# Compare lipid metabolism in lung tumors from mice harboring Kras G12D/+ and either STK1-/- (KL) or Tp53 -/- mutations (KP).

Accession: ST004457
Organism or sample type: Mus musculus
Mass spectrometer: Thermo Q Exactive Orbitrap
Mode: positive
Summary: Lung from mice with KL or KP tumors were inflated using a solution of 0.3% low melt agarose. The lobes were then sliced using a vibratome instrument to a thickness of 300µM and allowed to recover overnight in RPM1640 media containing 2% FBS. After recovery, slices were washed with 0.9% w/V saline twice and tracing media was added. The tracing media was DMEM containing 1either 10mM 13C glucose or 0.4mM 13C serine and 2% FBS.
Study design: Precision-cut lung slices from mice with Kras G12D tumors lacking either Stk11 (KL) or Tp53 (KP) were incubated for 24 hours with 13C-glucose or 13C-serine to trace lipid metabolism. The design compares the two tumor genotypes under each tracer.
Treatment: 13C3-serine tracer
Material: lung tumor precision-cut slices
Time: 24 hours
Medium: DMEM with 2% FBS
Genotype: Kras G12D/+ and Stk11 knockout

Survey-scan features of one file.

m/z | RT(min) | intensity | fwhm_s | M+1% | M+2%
764.606 | 13.47 | 9.4e5 | 4 | - | -
769.592 | 13.47 | 8.5e5 | 12 | - | -
901.726 | 13.48 | 4.6e6 | 13 | - | -
801.658 | 13.48 | 3.2e6 | 12 | 35 | -
648.556 | 13.48 | 2.4e6 | 5 | 37 | -
668.531 | 13.48 | 7.7e5 | 4 | - | -
806.607 | 13.49 | 7.3e6 | 8 | - | -
874.670 | 13.49 | 3.1e6 | 7 | 46 | -
839.635 | 13.49 | 1.4e6 | 7 | - | -
649.623 | 13.49 | 1.3e6 | 6 | - | -
753.562 | 13.49 | 9.4e5 | 13 | - | -
644.561 | 13.49 | 9.4e5 | 7 | - | -
651.553 | 13.50 | 8.0e6 | 6 | 46 | -
1424.249 | 13.50 | 1.7e6 | 9 | 84 | 59
1630.327 | 13.50 | 1.4e6 | 3 | - | -
903.733 | 13.50 | 1.1e6 | 12 | - | -
565.566 | 13.50 | 9.0e5 | 14 | - | -
800.653 | 13.51 | 6.7e6 | 12 | - | -
1155.048 | 13.51 | 6.7e6 | 4 | 105 | 31
782.607 | 13.51 | 6.0e6 | 8 | - | -
629.571 | 13.51 | 3.6e6 | 5 | 46 | -
871.758 | 13.51 | 1.2e6 | 9 | - | -
590.522 | 13.51 | 1.1e6 | 7 | - | -
918.703 | 13.51 | 1.1e6 | 8 | - | -
749.625 | 13.51 | 9.8e5 | 10 | - | -
630.619 | 13.51 | 8.4e5 | 5 | - | -
840.572 | 13.51 | 7.8e5 | 6 | - | -
607.469 | 13.52 | 9.6e6 | 5 | 31 | -
774.601 | 13.52 | 5.0e6 | 9 | 54 | 21
807.610 | 13.52 | 3.8e6 | 8 | - | -
624.556 | 13.52 | 2.7e6 | 9 | 42 | -
598.541 | 13.52 | 1.6e6 | 10 | - | -
872.719 | 13.52 | 1.6e6 | 13 | - | -
806.761 | 13.52 | 1.3e6 | 15 | 75 | -
868.724 | 13.52 | 1.3e6 | 10 | 78 | -
726.544 | 13.52 | 1.0e6 | 9 | - | -
926.760 | 13.52 | 9.2e5 | 9 | - | -
737.578 | 13.52 | 7.7e5 | 4 | - | -
759.608 | 13.52 | 7.6e5 | 7 | - | -
600.519 | 13.53 | 7.7e6 | 6 | - | -
888.801 | 13.53 | 6.4e6 | 14 | - | -
549.487 | 13.53 | 5.8e6 | 9 | 49 | -
1117.993 | 13.53 | 2.4e6 | 4 | - | -
653.560 | 13.53 | 1.3e6 | 5 | - | -
511.472 | 13.53 | 9.5e5 | 4 | - | -
796.623 | 13.53 | 9.2e5 | 10 | - | -
754.537 | 13.53 | 7.4e5 | 8 | - | -
589.519 | 13.54 | 1.6e6 | 9 | - | -
744.591 | 13.54 | 1.3e6 | 17 | - | -
565.458 | 13.54 | 9.1e5 | 5 | - | -
667.482 | 13.54 | 8.6e5 | 6 | - | -
720.555 | 13.54 | 8.4e5 | 21 | - | -
651.537 | 13.54 | 8.0e5 | 5 | - | -
786.682 | 13.54 | 5.0e6 | 5 | - | -
758.605 | 13.54 | 1.4e6 | 6 | - | -
784.612 | 13.54 | 1.3e6 | 9 | - | -
836.697 | 13.54 | 8.4e5 | 3 | - | -
788.689 | 13.55 | 6.2e6 | 5 | - | -
787.685 | 13.55 | 4.6e6 | 5 | - | -
1118.996 | 13.55 | 1.6e6 | 5 | - | -
1653.381 | 13.55 | 1.0e6 | 6 | - | -
625.632 | 13.55 | 7.5e5 | 3 | - | -
818.653 | 13.56 | 3.4e6 | 10 | - | -
932.807 | 13.56 | 2.3e6 | 17 | - | -
778.692 | 13.56 | 2.0e6 | 12 | - | -
906.759 | 13.56 | 1.0e6 | 12 | - | -
871.714 | 13.57 | 3.1e6 | 10 | - | -
892.680 | 13.57 | 2.3e6 | 14 | - | -
713.591 | 13.57 | 1.1e6 | 9 | - | -
776.560 | 13.57 | 9.2e5 | 10 | - | -
880.798 | 13.57 | 8.5e5 | 6 | - | -
723.685 | 13.57 | 8.2e5 | 8 | - | -
902.729 | 13.58 | 2.7e6 | 13 | - | -
956.739 | 13.58 | 1.9e6 | 5 | 68 | -
1652.377 | 13.58 | 1.0e6 | 7 | - | -
668.655 | 13.58 | 1.0e6 | 5 | - | -
820.739 | 13.58 | 7.8e5 | 4 | - | -
855.740 | 13.59 | 7.1e6 | 13 | 62 | 19
830.708 | 13.59 | 5.2e6 | 6 | 67 | 32
858.753 | 13.59 | 4.3e6 | 13 | 57 | -
889.804 | 13.59 | 4.2e6 | 14 | 36 | -
1050.773 | 13.59 | 2.9e6 | 5 | 73 | -
905.757 | 13.59 | 1.6e6 | 15 | - | -
996.732 | 13.59 | 1.2e6 | 4 | - | -
578.587 | 13.59 | 1.0e6 | 5 | - | -
651.648 | 13.59 | 1.0e6 | 6 | - | -
632.634 | 13.59 | 9.1e5 | 5 | - | -
793.614 | 13.59 | 8.3e5 | 8 | - | -
849.657 | 13.59 | 7.9e5 | 3 | - | -
880.775 | 13.60 | 8.0e6 | 16 | 70 | -
568.530 | 13.60 | 4.2e6 | 7 | 45 | -
908.769 | 13.60 | 3.2e6 | 13 | 67 | -
808.622 | 13.60 | 1.7e6 | 5 | - | -
573.486 | 13.60 | 1.0e6 | 4 | - | -
644.550 | 13.61 | 5.9e6 | 6 | - | -
861.681 | 13.61 | 2.3e6 | 7 | 72 | -
779.695 | 13.61 | 1.4e6 | 4 | - | -
674.571 | 13.61 | 8.0e5 | 9 | - | -
812.697 | 13.61 | 8.1e6 | 5 | - | -
842.710 | 13.61 | 4.7e6 | 7 | 22 | -
933.810 | 13.61 | 2.2e6 | 14 | 36 | -
712.587 | 13.61 | 2.1e6 | 12 | - | -
652.651 | 13.61 | 8.6e5 | 6 | - | -
840.575 | 13.61 | 8.3e5 | 28 | - | -
833.711 | 13.62 | 6.7e6 | 7 | 47 | 19
780.671 | 13.62 | 1.7e6 | 5 | 46 | -
794.643 | 13.62 | 1.4e6 | 8 | 53 | -
663.475 | 13.62 | 1.3e6 | 6 | 58 | -
632.561 | 13.62 | 9.0e5 | 9 | - | -
800.616 | 13.63 | 8.6e6 | 7 | 50 | 19
633.485 | 13.63 | 2.1e6 | 6 | - | -
650.644 | 13.63 | 1.3e6 | 6 | - | -
654.545 | 13.63 | 1.2e6 | 4 | 48 | -
647.501 | 13.64 | 8.4e6 | 6 | 53 | -
798.682 | 13.64 | 5.8e6 | 5 | 56 | 30
997.805 | 13.64 | 5.3e6 | 26 | - | -
848.615 | 13.64 | 3.2e6 | 6 | 58 | -
1212.035 | 13.64 | 1.6e6 | 4 | 103 | 33
672.613 | 13.64 | 1.4e6 | 6 | - | -
978.843 | 13.64 | 1.1e6 | 10 | - | -
1186.018 | 13.64 | 1.0e6 | 6 | - | -
673.616 | 13.64 | 1.0e6 | 5 | - | -
835.238 | 13.64 | 9.8e5 | 5 | - | -
828.648 | 13.64 | 8.9e5 | 13 | - | -
1450.264 | 13.64 | 8.7e5 | 6 | 90 | -
832.241 | 13.65 | 3.0e6 | 5 | 55 | 50
634.488 | 13.65 | 1.5e6 | 5 | - | -
773.654 | 13.65 | 1.3e6 | 4 | - | -
1480.370 | 13.65 | 8.5e5 | 5 | - | -
637.576 | 13.65 | 8.0e5 | 7 | - | -
597.601 | 13.66 | 6.2e6 | 5 | - | -
890.663 | 13.66 | 5.0e6 | 6 | 60 | -
610.592 | 13.66 | 2.3e6 | 7 | - | -
1026.774 | 13.66 | 2.2e6 | 6 | 58 | -
1263.118 | 13.66 | 1.4e6 | 4 | 66 | 48
1501.348 | 13.66 | 1.1e6 | 8 | 148 | 71
663.454 | 13.66 | 1.0e6 | 13 | - | -
598.604 | 13.67 | 8.7e6 | 6 | 35 | 9
596.597 | 13.67 | 7.4e6 | 5 | - | -
645.545 | 13.67 | 6.0e6 | 5 | 53 | -
826.668 | 13.67 | 5.3e6 | 10 | 44 | 17
1292.220 | 13.67 | 3.4e6 | 5 | 99 | 53
705.661 | 13.67 | 1.9e6 | 5 | 47 | -
611.595 | 13.67 | 1.8e6 | 6 | - | -
1314.201 | 13.67 | 1.6e6 | 4 | 102 | 66
864.646 | 13.67 | 1.3e6 | 13 | 71 | -
1606.383 | 13.67 | 1.1e6 | 6 | - | -
840.647 | 13.67 | 9.7e5 | 8 | - | -
626.535 | 13.68 | 7.9e6 | 7 | - | -
664.578 | 13.68 | 3.5e6 | 7 | 19 | -
684.568 | 13.68 | 2.4e6 | 6 | 57 | -
774.656 | 13.68 | 7.9e5 | 8 | - | -
667.527 | 13.68 | 2.1e6 | 6 | - | -
986.755 | 13.68 | 8.4e5 | 7 | 87 | -
1629.381 | 13.69 | 1.1e6 | 10 | - | -
759.637 | 13.69 | 1.1e6 | 8 | - | -
793.570 | 13.69 | 9.1e5 | 9 | - | -
874.632 | 13.71 | 3.6e6 | 7 | 53 | 21
640.624 | 13.71 | 2.6e6 | 6 | 42 | 17
1076.789 | 13.71 | 2.5e6 | 6 | 80 | -
1002.774 | 13.72 | 4.2e6 | 7 | 60 | 23
1630.390 | 13.72 | 2.4e6 | 5 | 107 | 95
789.620 | 13.72 | 1.3e6 | 19 | - | -
764.522 | 13.72 | 1.2e6 | 7 | - | -
823.666 | 13.73 | 4.7e6 | 9 | 64 | -
572.552 | 13.73 | 1.4e6 | 8 | - | -
853.655 | 13.73 | 1.1e6 | 6 | - | -
845.672 | 13.73 | 1.1e6 | 4 | - | -
1603.365 | 13.73 | 8.0e5 | 3 | 129 | -
824.616 | 13.74 | 7.8e6 | 7 | 62 | -
669.545 | 13.74 | 6.4e6 | 5 | 44 | 15
651.535 | 13.74 | 4.1e6 | 7 | 47 | -
1616.377 | 13.74 | 2.2e6 | 5 | 81 | 66
1078.797 | 13.74 | 7.9e5 | 9 | - | -
1296.126 | 13.75 | 9.2e5 | 4 | - | -
916.679 | 13.75 | 8.8e6 | 8 | 62 | 24
838.685 | 13.75 | 7.6e6 | 8 | - | -
509.472 | 13.75 | 1.3e6 | 4 | - | -
1619.389 | 13.75 | 9.4e5 | 4 | - | -
878.759 | 13.76 | 3.5e6 | 19 | 63 | -
691.527 | 13.76 | 3.2e6 | 7 | 41 | -
764.607 | 13.76 | 8.4e5 | 21 | - | -
999.812 | 13.76 | 7.5e5 | 13 | - | -
700.551 | 13.77 | 8.2e6 | 6 | 50 | 14
996.801 | 13.77 | 7.2e6 | 23 | - | -
622.613 | 13.77 | 6.9e6 | 6 | - | -
665.490 | 13.77 | 5.5e6 | 6 | 43 | -
639.475 | 13.77 | 1.1e6 | 6 | - | -
668.561 | 13.78 | 6.6e6 | 6 | 54 | -
624.620 | 13.78 | 4.7e6 | 5 | 45 | -
623.617 | 13.78 | 4.7e6 | 6 | - | -
962.757 | 13.78 | 2.0e6 | 5 | 62 | -
884.805 | 13.78 | 1.0e6 | 14 | - | -
608.598 | 13.79 | 2.6e6 | 4 | 28 | -
740.523 | 13.79 | 2.2e6 | 8 | 50 | -
998.808 | 13.79 | 2.1e6 | 23 | - | -
590.587 | 13.79 | 1.7e6 | 6 | 59 | -
915.727 | 13.79 | 1.1e6 | 7 | - | -
583.509 | 13.79 | 1.0e6 | 17 | - | -
1052.789 | 13.80 | 2.3e6 | 6 | 77 | 35
